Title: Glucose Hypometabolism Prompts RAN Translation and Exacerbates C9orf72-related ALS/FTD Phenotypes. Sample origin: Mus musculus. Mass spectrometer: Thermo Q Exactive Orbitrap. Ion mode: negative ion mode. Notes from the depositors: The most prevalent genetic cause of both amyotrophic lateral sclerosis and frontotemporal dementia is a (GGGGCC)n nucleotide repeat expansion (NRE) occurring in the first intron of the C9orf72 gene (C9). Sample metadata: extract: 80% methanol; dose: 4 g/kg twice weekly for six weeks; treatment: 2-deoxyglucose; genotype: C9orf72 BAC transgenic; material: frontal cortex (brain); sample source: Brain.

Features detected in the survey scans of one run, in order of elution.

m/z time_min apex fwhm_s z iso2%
382.062 8.20 7.0e4 10 - -
132.868 8.20 5.0e4 8 - -
587.227 8.20 4.4e4 7 - -
151.040 8.22 2.0e5 15 - -
551.252 8.22 2.0e5 10 - -
129.030 8.22 1.3e5 14 - -
493.132 8.22 1.1e5 13 - -
294.993 8.22 9.3e4 10 - -
467.149 8.22 8.9e4 10 - -
179.035 8.22 7.4e4 128 - -
131.091 8.22 6.5e4 124 - -
83.014 8.22 6.1e4 20 - -
237.124 8.22 5.5e4 23 - -
397.098 8.22 5.1e4 18 - -
321.127 8.22 4.4e4 10 - -
216.087 8.22 4.2e4 7 - -
159.102 8.22 4.0e4 63 - -
364.087 8.22 3.5e4 16 - -
116.035 8.24 4.0e5 168 - -
247.057 8.24 3.6e5 12 - -
417.146 8.24 3.0e5 14 1 -
210.983 8.24 1.6e5 31 - -
327.056 8.24 5.5e4 11 - -
357.125 8.24 5.3e4 12 - -
633.254 8.24 5.2e4 7 - -
388.037 8.24 4.9e4 7 - -
181.050 8.24 3.6e4 18 - -
480.212 8.24 3.6e4 10 - -
252.145 8.26 1.1e5 14 - -
89.035 8.26 9.2e4 7 - -
276.118 8.26 5.0e4 10 - -
163.025 8.26 4.2e4 20 - -
185.057 8.26 4.1e4 11 - -
172.061 8.26 3.9e4 18 - -
203.067 8.26 3.2e4 12 - -
157.025 8.26 3.0e4 11 - -
235.039 8.28 8.6e4 7 - -
108.045 8.28 4.6e4 11 - -
250.056 8.28 4.5e4 13 - -
189.040 8.28 4.5e4 6 - -
209.989 8.28 4.3e4 11 - -
112.015 8.28 3.2e4 50 - -
347.025 8.30 3.2e5 13 1 -
196.072 8.30 2.1e5 11 - -
365.036 8.30 2.1e5 17 1 -
174.012 8.30 1.9e5 35 1 -
249.078 8.30 1.7e5 11 - -
234.033 8.30 1.5e5 24 - -
156.963 8.30 1.2e5 14 - -
364.052 8.30 1.2e5 18 - -
409.109 8.30 1.1e5 10 - -
493.212 8.30 9.5e4 8 - -
118.014 8.30 3.8e4 12 - -
305.073 8.30 3.7e4 13 - -
499.149 8.30 3.6e4 8 - -
173.045 8.30 3.3e4 19 - -
256.059 8.30 3.1e4 16 - -
137.986 8.30 3.0e4 17 - -
211.082 8.32 1.8e5 12 - -
427.155 8.32 1.5e5 12 - -
383.136 8.32 8.1e4 12 - -
131.071 8.32 7.7e4 71 - -
161.009 8.32 6.2e4 14 - -
251.040 8.32 4.7e4 12 - -
139.040 8.32 4.6e4 25 - -
212.075 8.32 3.6e4 8 - -
109.029 8.32 3.5e4 17 - -
140.968 8.34 1.2e5 12 - -
233.041 8.34 7.0e4 10 - -
311.115 8.34 6.1e4 5 - -
154.087 8.34 5.9e4 89 - -
198.090 8.34 3.8e4 14 - -
256.019 8.34 3.2e4 6 - -
686.141 8.36 9.4e4 13 - -
376.100 8.36 9.1e4 11 - -
172.025 8.36 3.0e4 84 - -
404.164 8.38 3.2e5 11 1 -
325.042 8.38 1.5e5 12 - -
332.132 8.38 1.4e5 18 - -
103.957 8.38 4.4e4 7 - -
159.077 8.38 3.9e4 11 - -
256.236 8.38 3.8e4 19 - -
369.116 8.38 3.5e4 5 - -
152.023 8.40 2.8e5 13 - -
322.114 8.40 2.3e5 13 - -
280.103 8.40 1.8e5 10 - -
308.081 8.40 1.2e5 13 - -
344.029 8.40 7.6e4 11 - -
215.994 8.40 5.9e4 45 - -
375.115 8.40 5.4e4 12 - -
357.088 8.40 5.4e4 12 - -
153.005 8.40 5.0e4 6 - -
311.062 8.40 4.8e4 6 - -
381.114 8.40 4.0e4 17 - -
351.057 8.40 3.5e4 7 - -
391.020 8.40 3.2e4 24 - -
309.015 8.40 3.0e4 10 - -
125.900 8.42 1.6e5 18 - -
159.030 8.42 9.9e4 14 - -
227.201 8.42 3.6e4 18 - -
122.025 8.44 2.3e5 20 - -
151.019 8.44 1.5e5 13 - -
156.912 8.44 1.1e5 37 - -
128.042 8.44 1.0e5 13 - -
108.020 8.44 9.2e4 11 - -
286.024 8.44 7.7e4 14 - -
345.141 8.44 4.8e4 10 - -
150.017 8.44 4.0e4 16 - -
213.026 8.44 3.3e4 12 - -
163.003 8.44 3.3e4 49 - -
192.958 8.44 3.0e4 22 - -
304.035 8.46 1.7e5 10 - -
218.006 8.46 1.5e5 81 1 -
151.031 8.46 1.1e5 14 - -
151.075 8.46 7.0e4 12 - -
153.998 8.46 6.9e4 11 - -
147.066 8.46 5.4e4 18 - -
176.056 8.46 5.2e4 18 - -
343.053 8.46 4.9e4 16 - -
551.240 8.46 4.7e4 12 - -
138.987 8.46 4.2e4 7 - -
118.918 8.46 3.9e4 12 - -
368.027 8.46 3.8e4 11 - -
211.134 8.46 3.0e4 26 - -
279.059 8.48 1.6e5 12 - -
257.078 8.48 1.5e5 8 - -
149.045 8.48 1.1e5 13 - -
437.186 8.48 4.4e4 10 - -
499.187 8.48 3.9e4 10 - -
292.041 8.48 3.5e4 12 - -
138.056 8.48 3.3e4 31 - -
169.017 8.50 3.1e5 7 - -
210.038 8.50 2.4e5 18 1 -
489.178 8.50 6.4e4 11 - -
303.000 8.50 4.0e4 8 - -
229.996 8.50 3.8e4 8 - -
231.098 8.50 3.4e4 10 - -
187.108 8.50 3.3e4 11 - -
381.030 8.50 3.3e4 5 - -
208.934 8.50 2.9e4 6 - -
347.154 8.52 2.9e5 11 - -
476.196 8.52 2.7e5 10 1 -
89.047 8.52 1.9e5 8 - -
307.043 8.52 1.4e5 6 - -
156.001 8.52 1.3e5 32 - -
128.072 8.52 1.0e5 10 - -
132.868 8.52 7.0e4 8 - -
185.082 8.52 6.4e4 121 - -
287.122 8.52 6.3e4 10 - -
158.910 8.52 5.9e4 22 - -
170.997 8.52 5.3e4 11 - -
221.024 8.52 3.9e4 11 - -
303.997 8.52 3.1e4 8 - -
123.028 8.52 3.1e4 11 - -
124.040 8.54 4.4e5 79 - -
347.036 8.54 2.5e5 7 1 -
235.953 8.54 1.4e5 6 - -
448.132 8.54 7.0e4 10 - -
199.170 8.54 4.3e4 29 - -
134.865 8.54 4.0e4 7 - -
225.007 8.56 3.2e5 11 - -
214.022 8.56 3.1e5 14 - -
410.149 8.56 7.8e4 7 - -
131.010 8.56 5.7e4 11 - -
289.140 8.56 4.8e4 7 - -
329.026 8.56 3.7e4 13 - -
323.098 8.56 3.4e4 8 - -
253.093 8.58 2.1e5 13 - -
193.071 8.58 9.4e4 12 - -
89.001 8.58 7.4e4 7 - -
213.013 8.58 5.8e4 17 - -
256.059 8.58 4.2e4 18 - -
323.036 8.58 3.8e4 11 - -
455.157 8.60 6.3e4 13 - -
189.051 8.60 6.2e4 29 - -
338.109 8.60 5.5e4 10 - -
302.122 8.60 3.8e4 8 - -
250.129 8.60 3.5e4 10 - -
205.071 8.62 2.7e5 12 - -
125.900 8.62 1.6e5 33 - -
127.040 8.62 8.9e4 40 - -
263.041 8.62 8.0e4 6 - -
291.156 8.62 7.7e4 5 - -
289.126 8.62 6.0e4 6 - -
319.089 8.62 5.9e4 7 - -
393.160 8.62 5.5e4 11 - -
313.114 8.62 4.8e4 7 - -
196.022 8.62 3.0e4 8 - -
206.103 8.64 3.8e5 10 1 -
347.025 8.64 3.5e5 7 1 -
281.107 8.64 3.4e5 5 - -
308.098 8.64 1.5e5 7 - -
189.088 8.64 1.4e5 8 - -
364.052 8.64 1.3e5 7 - -
263.097 8.64 9.7e4 6 - -
220.082 8.64 8.4e4 8 - -
294.130 8.64 8.2e4 5 - -
220.105 8.64 7.4e4 6 - -
198.090 8.64 7.1e4 6 - -
327.056 8.64 6.6e4 8 - -
